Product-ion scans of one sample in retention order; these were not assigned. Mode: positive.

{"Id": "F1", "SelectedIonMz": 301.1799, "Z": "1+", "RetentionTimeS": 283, "mz_array": [95.086, 97.065, 107.086, 109.101, 119.086, 121.101, 133.101, 137.096, 149.060, 175.112, 185.132, 187.112, 189.091, 199.112, 213.127, 215.107, 227.142, 241.122, 241.157, 241.194, 283.168, 301.180], "intensity_array": [2, 2, 3, 3, 2, 2, 2, 2, 10, 7, 2, 2, 5, 9, 2, 4, 3, 2, 3, 3, 3, 100]}

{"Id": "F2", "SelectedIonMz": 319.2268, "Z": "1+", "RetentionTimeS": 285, "mz_array": [81.070, 93.070, 95.086, 107.086, 109.101, 119.086, 121.101, 133.101, 135.117, 145.101, 159.117, 177.091, 185.132, 204.111, 214.131, 216.110, 228.145, 255.211, 258.156, 272.172, 300.168, 301.216], "intensity_array": [36, 41, 52, 61, 48, 67, 44, 87, 87, 38, 34, 39, 49, 54, 42, 62, 38, 51, 53, 35, 69, 100]}

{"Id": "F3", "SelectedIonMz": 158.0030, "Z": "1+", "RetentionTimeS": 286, "mz_array": [55.935, 74.938, 76.933, 78.998, 90.948, 92.948, 97.008, 102.092, 106.992, 107.951, 115.964, 117.960, 125.003, 128.951, 130.008, 133.975, 135.945, 146.961, 153.956], "intensity_array": [11, 8, 4, 18, 3, 3, 29, 4, 95, 2, 22, 12, 100, 14, 2, 3, 7, 4, 2]}

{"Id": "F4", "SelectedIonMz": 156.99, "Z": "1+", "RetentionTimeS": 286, "mz_array": [53.940, 64.082, 72.938, 74.938, 78.998, 92.948, 97.008, 106.992, 110.072, 115.964, 125.003, 126.956, 133.975], "intensity_array": [3, 3, 2, 30, 14, 9, 26, 79, 2, 100, 84, 2, 16]}

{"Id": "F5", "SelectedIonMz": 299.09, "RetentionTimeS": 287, "mz_array": [95.086, 109.102, 141.959, 159.117, 187.112, 189.127, 213.127, 215.106, 217.122, 227.142, 267.065, 268.068], "intensity_array": [2, 3, 2, 2, 3, 2, 2, 3, 24, 2, 100, 9]}

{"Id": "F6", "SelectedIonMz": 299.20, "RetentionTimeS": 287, "mz_array": [69.070, 95.086, 107.086, 109.101, 113.964, 118.967, 141.959, 159.117, 175.112, 185.132, 187.112, 189.127, 215.107, 217.122, 218.125, 227.143, 229.159, 257.190, 267.065, 268.068, 281.190, 299.199], "intensity_array": [2, 2, 2, 3, 3, 2, 2, 2, 2, 3, 3, 2, 5, 25, 2, 3, 2, 2, 100, 12, 2, 15]}

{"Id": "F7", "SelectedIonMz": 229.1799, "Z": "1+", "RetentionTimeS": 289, "mz_array": [57.034, 57.071, 67.055, 69.070, 71.086, 81.070, 83.086, 85.102, 88.076, 89.060, 93.070, 95.086, 103.076, 109.102, 137.133, 144.947, 155.143, 173.131, 173.154, 196.932, 206.917, 229.179], "intensity_array": [47, 63, 29, 13, 100, 45, 6, 46, 6, 21, 5, 59, 8, 17, 5, 5, 8, 5, 9, 9, 6, 23]}

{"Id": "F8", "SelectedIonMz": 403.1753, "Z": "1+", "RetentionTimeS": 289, "mz_array": [65.883, 79.054, 95.086, 105.070, 107.086, 113.964, 133.065, 133.101, 137.060, 150.067, 165.091, 181.050, 181.086, 193.086, 194.090, 210.087], "intensity_array": [3, 2, 2, 17, 3, 2, 15, 3, 10, 4, 19, 4, 5, 100, 4, 3]}

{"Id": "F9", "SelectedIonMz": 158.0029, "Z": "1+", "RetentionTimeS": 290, "mz_array": [55.935, 72.938, 74.938, 76.933, 78.998, 88.969, 90.948, 92.948, 97.008, 102.092, 106.992, 107.951, 115.964, 117.960, 125.003, 128.951, 130.008, 133.975, 135.945, 135.970, 146.961, 158.003], "intensity_array": [12, 2, 11, 5, 18, 2, 3, 3, 30, 4, 99, 2, 27, 15, 100, 14, 2, 4, 7, 2, 4, 2]}

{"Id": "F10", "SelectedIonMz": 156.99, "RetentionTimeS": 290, "mz_array": [72.938, 74.938, 78.998, 92.948, 97.008, 106.992, 110.072, 115.964, 116.972, 125.003, 126.956, 133.975], "intensity_array": [2, 30, 13, 11, 26, 71, 2, 100, 3, 80, 3, 19]}

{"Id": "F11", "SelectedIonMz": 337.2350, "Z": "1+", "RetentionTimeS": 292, "mz_array": [64.206, 64.209, 76.821, 92.193, 119.086, 192.102, 337.235], "intensity_array": [25, 33, 5, 5, 5, 7, 100]}

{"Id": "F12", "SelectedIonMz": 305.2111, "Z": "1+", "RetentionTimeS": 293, "mz_array": [69.070, 95.086, 107.086, 119.086, 121.101, 131.086, 133.101, 145.101, 147.117, 161.132, 163.112, 171.117, 173.096, 173.132, 185.132, 187.148, 188.155, 203.106, 215.143, 233.153, 241.195, 259.206], "intensity_array": [45, 58, 46, 57, 40, 37, 41, 86, 35, 43, 37, 53, 70, 100, 42, 72, 41, 37, 39, 39, 96, 35]}

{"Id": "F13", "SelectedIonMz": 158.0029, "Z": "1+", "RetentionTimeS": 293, "mz_array": [55.935, 74.938, 76.933, 78.998, 90.948, 92.948, 97.008, 102.092, 106.992, 107.951, 115.964, 117.960, 125.003, 128.951, 130.008, 133.974, 135.945, 135.970, 146.961, 153.956], "intensity_array": [11, 9, 5, 19, 2, 3, 32, 4, 93, 2, 25, 14, 100, 14, 2, 4, 7, 2, 4, 2]}

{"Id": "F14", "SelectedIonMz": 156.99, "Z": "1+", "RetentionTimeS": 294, "mz_array": [74.938, 78.998, 92.948, 97.008, 106.992, 110.071, 115.964, 125.003, 126.955, 133.975, 142.078], "intensity_array": [30, 12, 10, 22, 66, 3, 100, 71, 2, 17, 3]}

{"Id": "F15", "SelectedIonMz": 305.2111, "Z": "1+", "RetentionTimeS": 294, "mz_array": [69.070, 95.086, 105.070, 107.086, 119.086, 121.101, 131.085, 133.101, 135.117, 145.101, 159.117, 161.132, 163.112, 171.117, 173.096, 173.132, 185.132, 187.148, 188.155, 215.143, 233.153, 241.195], "intensity_array": [45, 70, 42, 49, 54, 36, 42, 38, 39, 90, 34, 41, 37, 45, 68, 100, 41, 71, 56, 41, 39, 89]}

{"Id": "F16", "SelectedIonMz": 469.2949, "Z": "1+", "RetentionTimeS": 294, "mz_array": [81.070, 93.070, 95.086, 105.070, 107.086, 119.086, 121.101, 131.086, 133.101, 135.117, 145.101, 147.117, 159.117, 161.133, 171.117, 173.132, 175.148, 185.132, 187.148, 189.163, 199.148, 235.132], "intensity_array": [40, 51, 59, 65, 50, 100, 38, 43, 55, 42, 97, 54, 70, 85, 45, 88, 69, 52, 63, 39, 45, 77]}

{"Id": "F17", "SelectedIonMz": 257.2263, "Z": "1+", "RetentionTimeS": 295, "mz_array": [63.974, 67.055, 69.071, 81.070, 93.070, 95.086, 105.070, 107.086, 109.101, 119.086, 121.101, 123.117, 133.101, 135.117, 147.117, 149.132, 161.132, 163.148, 175.148, 187.148, 201.164, 257.226], "intensity_array": [14, 8, 7, 24, 12, 39, 16, 15, 36, 13, 16, 12, 12, 29, 24, 21, 30, 12, 43, 11, 44, 100]}

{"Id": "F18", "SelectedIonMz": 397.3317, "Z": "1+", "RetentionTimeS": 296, "mz_array": [57.071, 67.055, 69.070, 71.086, 79.055, 81.070, 83.086, 85.102, 93.070, 95.086, 97.101, 98.097, 105.070, 107.086, 109.101, 119.086, 121.101, 123.117, 133.101, 135.117, 147.117, 361.310], "intensity_array": [44, 48, 50, 42, 20, 86, 34, 28, 45, 100, 20, 20, 22, 38, 50, 19, 53, 17, 17, 43, 24, 24]}

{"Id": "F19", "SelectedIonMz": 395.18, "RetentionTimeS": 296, "mz_array": [64.003, 64.007, 85.065, 96.081, 98.097, 182.154, 311.117, 312.120, 395.174], "intensity_array": [4, 9, 3, 3, 100, 17, 51, 3, 3]}

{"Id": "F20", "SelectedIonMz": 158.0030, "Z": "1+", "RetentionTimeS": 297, "mz_array": [55.935, 74.938, 76.933, 78.997, 90.948, 92.948, 97.008, 102.092, 106.992, 107.951, 115.964, 117.960, 125.003, 128.951, 133.975, 135.945, 135.970, 146.961, 148.018, 153.956], "intensity_array": [11, 11, 5, 17, 3, 3, 33, 4, 94, 2, 30, 16, 100, 12, 5, 7, 3, 4, 2, 2]}

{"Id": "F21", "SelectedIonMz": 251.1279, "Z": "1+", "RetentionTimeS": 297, "mz_array": [67.055, 69.070, 81.070, 95.086, 123.044, 133.065, 149.060, 161.060, 163.039, 163.075, 165.054, 167.034, 168.037, 177.055, 191.070, 205.122, 207.138, 215.107, 217.133, 223.132, 233.117, 251.127], "intensity_array": [6, 30, 8, 6, 31, 5, 41, 5, 7, 31, 7, 100, 5, 53, 11, 26, 6, 13, 13, 5, 30, 27]}

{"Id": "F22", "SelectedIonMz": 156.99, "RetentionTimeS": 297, "mz_array": [74.938, 78.998, 92.948, 97.008, 106.992, 113.964, 115.964, 116.973, 125.003, 133.975], "intensity_array": [31, 12, 9, 20, 58, 2, 100, 2, 66, 16]}

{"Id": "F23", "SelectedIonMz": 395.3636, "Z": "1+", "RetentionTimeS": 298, "mz_array": [57.071, 64.047, 81.070, 83.086, 95.086, 98.097, 107.086, 121.101, 163.148, 180.175, 182.154, 197.201, 198.185, 198.204, 311.117, 312.120, 377.353, 378.356, 395.363], "intensity_array": [2, 6, 3, 2, 3, 49, 3, 2, 4, 6, 8, 100, 6, 5, 25, 2, 41, 6, 29]}

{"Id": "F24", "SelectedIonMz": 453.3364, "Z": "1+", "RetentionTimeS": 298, "mz_array": [81.070, 93.070, 95.086, 107.086, 109.101, 119.086, 121.102, 123.117, 133.101, 135.117, 137.133, 147.117, 149.133, 159.117, 161.132, 173.133, 185.132, 189.164, 197.133, 199.149, 201.165, 203.179], "intensity_array": [70, 14, 100, 46, 66, 23, 52, 34, 25, 37, 67, 14, 30, 14, 13, 32, 13, 13, 12, 11, 24, 11]}

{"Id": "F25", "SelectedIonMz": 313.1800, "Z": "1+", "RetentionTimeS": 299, "mz_array": [85.065, 95.086, 147.081, 161.096, 171.080, 173.096, 185.096, 187.112, 189.091, 197.096, 198.102, 199.112, 201.127, 211.112, 213.127, 214.131, 217.086, 225.128, 243.102, 267.174, 268.178, 313.178], "intensity_array": [3, 19, 5, 4, 14, 30, 14, 4, 8, 62, 9, 10, 9, 14, 52, 5, 10, 7, 3, 100, 11, 3]}

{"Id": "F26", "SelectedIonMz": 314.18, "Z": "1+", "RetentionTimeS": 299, "mz_array": [95.086, 147.081, 161.096, 171.080, 172.084, 173.096, 174.099, 185.096, 187.112, 189.091, 197.096, 198.100, 199.112, 201.127, 211.112, 212.115, 213.127, 214.131, 217.086, 225.127, 267.174, 268.178], "intensity_array": [25, 7, 5, 17, 5, 40, 9, 19, 6, 9, 77, 25, 16, 13, 17, 5, 65, 23, 15, 8, 100, 55]}

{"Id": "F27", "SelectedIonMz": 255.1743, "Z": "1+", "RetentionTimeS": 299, "mz_array": [55.055, 69.071, 81.070, 83.086, 95.086, 109.101, 121.065, 135.080, 147.080, 159.080, 161.096, 171.080, 173.096, 185.096, 186.100, 187.112, 199.112, 200.116, 213.127, 226.135, 227.143, 255.174], "intensity_array": [7, 7, 8, 8, 29, 20, 16, 8, 49, 16, 38, 28, 23, 100, 9, 8, 73, 8, 40, 19, 13, 70]}

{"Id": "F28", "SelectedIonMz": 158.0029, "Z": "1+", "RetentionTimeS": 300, "mz_array": [55.935, 74.938, 76.934, 78.998, 90.948, 92.949, 97.008, 102.092, 106.992, 115.964, 117.960, 125.003, 128.951, 130.008, 133.975, 135.945, 135.970, 146.961, 148.018, 158.003], "intensity_array": [11, 10, 5, 17, 2, 4, 32, 5, 93, 29, 15, 100, 12, 2, 5, 6, 3, 4, 2, 2]}

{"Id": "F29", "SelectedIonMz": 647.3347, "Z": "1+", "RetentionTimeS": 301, "mz_array": [335.161, 336.165], "intensity_array": [100, 13]}

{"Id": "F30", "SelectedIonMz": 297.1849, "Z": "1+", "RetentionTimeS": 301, "mz_array": [69.070, 95.086, 111.081, 147.080, 149.096, 161.096, 173.096, 185.096, 187.111, 189.091, 197.096, 199.112, 211.112, 213.127, 223.111, 225.127, 237.127, 239.143, 250.135, 253.158, 279.174, 297.185], "intensity_array": [38, 20, 28, 97, 27, 28, 61, 37, 23, 22, 22, 55, 54, 100, 20, 32, 28, 22, 22, 24, 54, 48]}

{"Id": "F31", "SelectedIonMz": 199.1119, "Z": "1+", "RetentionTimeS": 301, "mz_array": [64.963, 74.097, 100.076, 106.992, 125.003, 128.951, 129.070, 143.086, 155.085, 156.093, 157.101, 158.072, 165.070, 166.078, 169.064, 171.081, 171.117, 181.101, 183.079, 184.088, 185.092, 199.112], "intensity_array": [2, 5, 2, 3, 4, 2, 2, 12, 6, 20, 7, 3, 2, 5, 3, 8, 25, 11, 3, 74, 6, 100]}

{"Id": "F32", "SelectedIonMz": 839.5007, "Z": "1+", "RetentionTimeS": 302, "mz_array": [309.192, 372.225, 395.228, 472.290, 473.278, 518.295, 519.299, 573.338, 585.337, 601.332, 602.339, 627.387, 628.386, 632.374, 633.383, 645.395, 646.397, 712.440, 741.425, 811.505, 812.508, 839.500], "intensity_array": [3, 1, 3, 4, 1, 50, 6, 11, 1, 13, 3, 6, 1, 22, 3, 9, 1, 9, 2, 25, 6, 100]}

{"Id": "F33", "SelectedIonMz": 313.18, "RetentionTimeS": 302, "mz_array": [95.086, 160.089, 171.080, 173.096, 185.096, 187.112, 197.096, 198.103, 199.112, 201.128, 211.111, 213.127, 214.135, 225.127, 227.107, 227.143, 241.159, 253.158, 267.174, 268.263, 281.154, 313.180], "intensity_array": [6, 4, 6, 10, 18, 4, 19, 6, 60, 4, 6, 36, 18, 5, 7, 8, 100, 4, 25, 20, 4, 8]}

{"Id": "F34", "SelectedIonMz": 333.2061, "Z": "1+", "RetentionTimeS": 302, "mz_array": [95.086, 105.070, 107.086, 111.081, 119.086, 121.101, 131.086, 133.101, 143.086, 145.101, 157.101, 159.117, 169.087, 171.117, 173.132, 187.148, 199.148, 201.164, 227.179, 229.159, 245.190, 287.201], "intensity_array": [11, 19, 14, 29, 12, 11, 29, 15, 26, 31, 23, 31, 11, 11, 21, 26, 45, 100, 41, 12, 70, 33]}

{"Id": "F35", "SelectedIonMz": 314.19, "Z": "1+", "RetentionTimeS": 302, "mz_array": [147.081, 160.089, 171.081, 173.096, 185.096, 187.112, 197.096, 199.112, 200.116, 211.111, 213.127, 214.135, 215.141, 225.127, 227.107, 227.143, 241.159, 242.163, 267.174, 268.264, 281.152, 314.187], "intensity_array": [6, 5, 5, 8, 18, 4, 8, 59, 5, 4, 21, 19, 4, 5, 6, 8, 100, 10, 6, 11, 4, 5]}

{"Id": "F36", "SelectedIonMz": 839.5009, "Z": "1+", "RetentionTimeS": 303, "mz_array": [296.159, 309.191, 472.292, 518.296, 519.298, 573.338, 574.341, 585.344, 601.330, 602.335, 627.385, 628.388, 632.374, 633.379, 645.394, 646.398, 712.436, 713.439, 811.506, 812.509, 813.507, 839.501], "intensity_array": [7, 5, 5, 71, 39, 16, 8, 5, 23, 10, 8, 4, 28, 18, 15, 10, 15, 10, 25, 31, 7, 100]}

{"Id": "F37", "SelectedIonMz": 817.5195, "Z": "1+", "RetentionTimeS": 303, "mz_array": [84.081, 100.113, 101.116, 128.107, 129.066, 156.102, 225.123, 256.166, 308.197, 336.191, 383.267, 407.266, 435.257], "intensity_array": [3, 100, 4, 4, 2, 3, 3, 12, 13, 7, 2, 11, 4]}

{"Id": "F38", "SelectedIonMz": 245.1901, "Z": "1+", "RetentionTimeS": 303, "mz_array": [57.071, 69.071, 81.071, 83.086, 95.086, 107.049, 111.081, 121.065, 125.133, 133.065, 135.081, 137.133, 147.081, 157.101, 159.117, 161.096, 175.112, 187.148, 189.054, 222.019, 235.998, 245.190], "intensity_array": [6, 29, 4, 8, 7, 100, 6, 23, 9, 10, 5, 6, 11, 4, 6, 8, 5, 4, 5, 8, 11, 29]}

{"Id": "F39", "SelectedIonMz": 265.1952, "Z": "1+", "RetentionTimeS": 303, "mz_array": [69.071, 81.070, 95.086, 107.086, 131.085, 157.101, 169.101, 171.117, 181.101, 183.117, 185.132, 195.117, 197.133, 209.133, 210.138, 222.141, 223.148, 224.151, 236.155, 237.164, 250.172, 265.195], "intensity_array": [5, 5, 7, 4, 6, 8, 7, 12, 17, 13, 6, 34, 9, 43, 6, 5, 38, 5, 5, 19, 6, 100]}

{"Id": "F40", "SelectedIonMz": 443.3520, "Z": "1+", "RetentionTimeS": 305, "mz_array": [81.070, 95.086, 105.070, 107.086, 109.101, 119.086, 121.101, 123.117, 133.101, 135.117, 137.132, 147.117, 149.132, 161.132, 163.148, 175.148, 187.148, 189.164, 191.179, 201.164, 203.179, 217.195], "intensity_array": [49, 83, 18, 31, 49, 20, 35, 32, 22, 48, 41, 25, 31, 31, 40, 91, 23, 100, 54, 21, 31, 27]}

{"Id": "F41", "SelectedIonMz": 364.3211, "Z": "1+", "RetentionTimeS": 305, "mz_array": [88.076, 91.055, 92.058, 102.092, 118.086, 242.248, 254.248, 256.263, 257.267, 272.258, 273.262, 364.321], "intensity_array": [8, 100, 3, 5, 6, 13, 4, 52, 5, 32, 3, 25]}

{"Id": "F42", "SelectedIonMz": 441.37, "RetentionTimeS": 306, "mz_array": [69.070, 81.070, 93.070, 95.086, 107.086, 109.101, 119.086, 121.101, 123.117, 133.101, 135.117, 137.132, 145.101, 147.117, 149.132, 159.117, 161.133, 163.148, 173.132, 187.148, 191.179, 215.179], "intensity_array": [23, 74, 23, 100, 38, 57, 25, 37, 37, 31, 40, 80, 22, 31, 28, 24, 22, 20, 21, 23, 23, 19]}

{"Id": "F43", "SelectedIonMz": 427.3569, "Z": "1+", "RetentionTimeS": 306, "mz_array": [69.070, 81.070, 83.086, 95.086, 107.086, 109.101, 119.086, 121.101, 123.117, 133.101, 135.117, 137.132, 145.101, 147.117, 149.132, 159.117, 161.132, 163.148, 173.132, 185.132, 187.148, 201.164], "intensity_array": [17, 63, 14, 100, 25, 46, 20, 30, 35, 21, 33, 70, 20, 21, 23, 20, 18, 16, 22, 14, 20, 15]}

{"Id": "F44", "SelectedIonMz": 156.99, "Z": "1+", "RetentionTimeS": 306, "mz_array": [74.938, 78.998, 92.948, 97.008, 106.992, 115.964, 125.003, 133.975], "intensity_array": [31, 9, 10, 17, 50, 100, 55, 17]}

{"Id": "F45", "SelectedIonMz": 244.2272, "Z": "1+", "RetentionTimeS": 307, "mz_array": [57.071, 62.061, 71.086, 81.070, 83.086, 85.102, 95.086, 109.102, 115.965, 116.972, 210.883, 226.216, 227.201, 233.900, 238.879], "intensity_array": [16, 100, 10, 3, 3, 6, 9, 5, 3, 3, 3, 5, 11, 3, 3]}

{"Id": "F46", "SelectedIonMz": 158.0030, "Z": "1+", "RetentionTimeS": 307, "mz_array": [55.935, 74.938, 76.934, 78.998, 90.948, 92.949, 97.008, 102.092, 106.992, 115.964, 117.960, 125.003, 128.951, 130.008, 133.975, 135.945, 135.970, 146.961, 148.018, 153.956, 158.003], "intensity_array": [10, 13, 6, 19, 2, 4, 33, 5, 98, 34, 19, 100, 13, 2, 5, 7, 3, 4, 2, 2, 2]}

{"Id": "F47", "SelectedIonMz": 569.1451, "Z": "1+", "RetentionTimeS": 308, "mz_array": [135.044, 167.034, 185.045, 284.067, 403.118, 404.120, 429.097, 430.098, 569.146], "intensity_array": [2, 75, 17, 2, 100, 13, 19, 2, 8]}

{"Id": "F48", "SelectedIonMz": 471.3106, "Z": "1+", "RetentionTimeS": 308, "mz_array": [81.070, 93.070, 95.086, 105.070, 107.086, 109.101, 119.086, 121.101, 131.086, 133.101, 135.117, 145.101, 147.117, 159.117, 161.132, 163.148, 173.132, 175.148, 187.148, 189.164, 205.159, 235.133], "intensity_array": [46, 28, 55, 52, 50, 30, 100, 45, 25, 39, 34, 43, 72, 34, 79, 26, 53, 50, 47, 36, 31, 53]}

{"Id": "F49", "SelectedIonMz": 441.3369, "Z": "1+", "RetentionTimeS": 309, "mz_array": [57.071, 69.070, 81.070, 83.086, 85.065, 95.086, 107.086, 109.101, 119.086, 121.101, 123.117, 133.101, 135.117, 137.132, 147.117, 149.132, 159.117, 161.132, 185.132, 187.148, 199.148, 215.143], "intensity_array": [11, 14, 69, 12, 11, 100, 14, 41, 10, 16, 40, 10, 16, 96, 12, 15, 11, 10, 11, 10, 12, 17]}

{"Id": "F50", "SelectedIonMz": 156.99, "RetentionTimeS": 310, "mz_array": [64.046, 74.938, 78.998, 92.949, 97.008, 106.992, 110.072, 115.964, 125.003, 133.975, 142.078], "intensity_array": [2, 31, 11, 10, 17, 52, 2, 100, 59, 17, 2]}

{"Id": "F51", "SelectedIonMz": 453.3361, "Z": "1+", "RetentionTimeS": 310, "mz_array": [81.070, 95.086, 105.070, 107.086, 109.101, 119.086, 121.101, 133.101, 135.117, 147.117, 149.132, 159.117, 161.132, 171.117, 173.132, 175.148, 185.133, 187.148, 189.164, 191.179, 199.148, 203.143], "intensity_array": [58, 73, 46, 68, 67, 73, 89, 53, 64, 50, 47, 48, 49, 50, 55, 50, 71, 53, 51, 47, 100, 45]}

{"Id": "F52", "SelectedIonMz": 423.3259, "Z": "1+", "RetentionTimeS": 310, "mz_array": [81.070, 95.086, 105.070, 107.086, 109.102, 119.086, 121.101, 123.117, 133.101, 135.117, 137.133, 145.101, 147.117, 159.117, 161.133, 173.133, 187.148, 189.164, 191.179, 213.164, 377.320, 423.326], "intensity_array": [64, 100, 37, 44, 79, 45, 42, 48, 53, 46, 32, 32, 44, 36, 47, 37, 80, 42, 31, 39, 53, 32]}

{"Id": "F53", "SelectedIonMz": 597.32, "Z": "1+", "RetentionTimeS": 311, "mz_array": [116.972, 311.078, 323.079, 478.250, 479.249, 497.219, 498.226, 499.227, 513.251, 514.253, 515.222, 531.262, 532.265, 533.274], "intensity_array": [4, 7, 5, 10, 3, 35, 26, 3, 63, 9, 10, 100, 15, 7]}

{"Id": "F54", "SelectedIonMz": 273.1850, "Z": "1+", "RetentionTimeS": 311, "mz_array": [81.070, 93.070, 95.086, 105.070, 107.086, 117.070, 119.086, 121.101, 131.086, 133.101, 143.086, 145.101, 157.102, 159.117, 171.117, 173.133, 185.133, 201.164, 213.164, 227.179, 231.175, 273.187], "intensity_array": [30, 14, 20, 100, 21, 11, 18, 10, 49, 13, 11, 54, 20, 76, 14, 77, 36, 51, 20, 20, 11, 21]}

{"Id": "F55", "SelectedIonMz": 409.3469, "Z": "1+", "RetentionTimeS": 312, "mz_array": [69.070, 81.070, 95.086, 107.086, 109.101, 121.101, 123.117, 131.086, 133.101, 135.117, 137.133, 145.101, 147.117, 149.132, 159.117, 161.133, 163.148, 171.117, 185.133, 187.148, 189.164, 201.164], "intensity_array": [35, 73, 100, 55, 59, 42, 46, 42, 41, 52, 46, 40, 36, 33, 32, 35, 40, 35, 33, 49, 41, 48]}

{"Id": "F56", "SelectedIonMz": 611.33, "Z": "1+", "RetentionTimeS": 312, "mz_array": [66.022, 135.117, 245.083, 294.076, 447.227, 450.243, 451.223, 464.270, 465.266, 478.204, 494.232, 496.210, 509.256, 511.232, 512.241, 527.266, 528.268, 529.284, 530.284, 545.277, 546.285, 547.293], "intensity_array": [4, 2, 3, 4, 2, 2, 3, 3, 7, 4, 12, 9, 4, 33, 27, 78, 11, 45, 3, 100, 16, 3]}

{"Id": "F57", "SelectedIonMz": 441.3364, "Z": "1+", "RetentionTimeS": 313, "mz_array": [57.071, 64.035, 69.070, 81.070, 95.086, 107.086, 109.102, 119.086, 121.101, 123.117, 133.102, 135.117, 137.132, 145.101, 147.117, 149.133, 161.132, 173.133, 187.148, 199.149, 215.143, 223.133], "intensity_array": [13, 27, 13, 65, 100, 12, 42, 11, 18, 45, 13, 12, 87, 12, 15, 16, 11, 11, 13, 9, 21, 9]}

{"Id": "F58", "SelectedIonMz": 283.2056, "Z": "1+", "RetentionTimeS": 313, "mz_array": [55.055, 69.070, 81.070, 83.086, 95.086, 97.102, 107.086, 109.101, 123.117, 135.117, 147.081, 161.096, 173.096, 175.112, 185.096, 187.112, 199.112, 201.127, 213.127, 227.143, 241.159, 283.205], "intensity_array": [9, 21, 8, 13, 9, 9, 6, 7, 10, 7, 18, 16, 18, 13, 20, 25, 55, 19, 28, 23, 11, 100]}

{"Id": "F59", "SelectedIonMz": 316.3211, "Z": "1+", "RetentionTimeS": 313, "mz_array": [57.071, 60.045, 70.066, 71.086, 85.102, 88.076, 106.087, 231.101, 232.105, 256.142, 298.311, 316.321], "intensity_array": [16, 4, 10, 11, 7, 32, 75, 4, 12, 4, 2, 100]}

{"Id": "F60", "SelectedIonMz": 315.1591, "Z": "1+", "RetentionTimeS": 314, "mz_array": [57.071, 64.054, 70.066, 71.086, 88.076, 106.087, 201.091, 223.112, 227.106, 227.142, 231.101, 232.105, 239.106, 251.142, 254.130, 255.138, 256.141, 257.117, 269.153, 282.125, 297.148, 300.136], "intensity_array": [6, 6, 3, 5, 11, 25, 6, 6, 3, 5, 100, 7, 3, 5, 4, 33, 3, 13, 6, 4, 11, 3]}

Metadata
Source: Euphorbiaceae
Instrument: Q-Exactive Plus
Preparation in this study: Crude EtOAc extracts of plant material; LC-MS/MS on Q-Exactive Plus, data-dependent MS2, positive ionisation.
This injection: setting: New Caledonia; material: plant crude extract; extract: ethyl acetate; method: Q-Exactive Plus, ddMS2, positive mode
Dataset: New Caledonian Euphorbiaceae part2
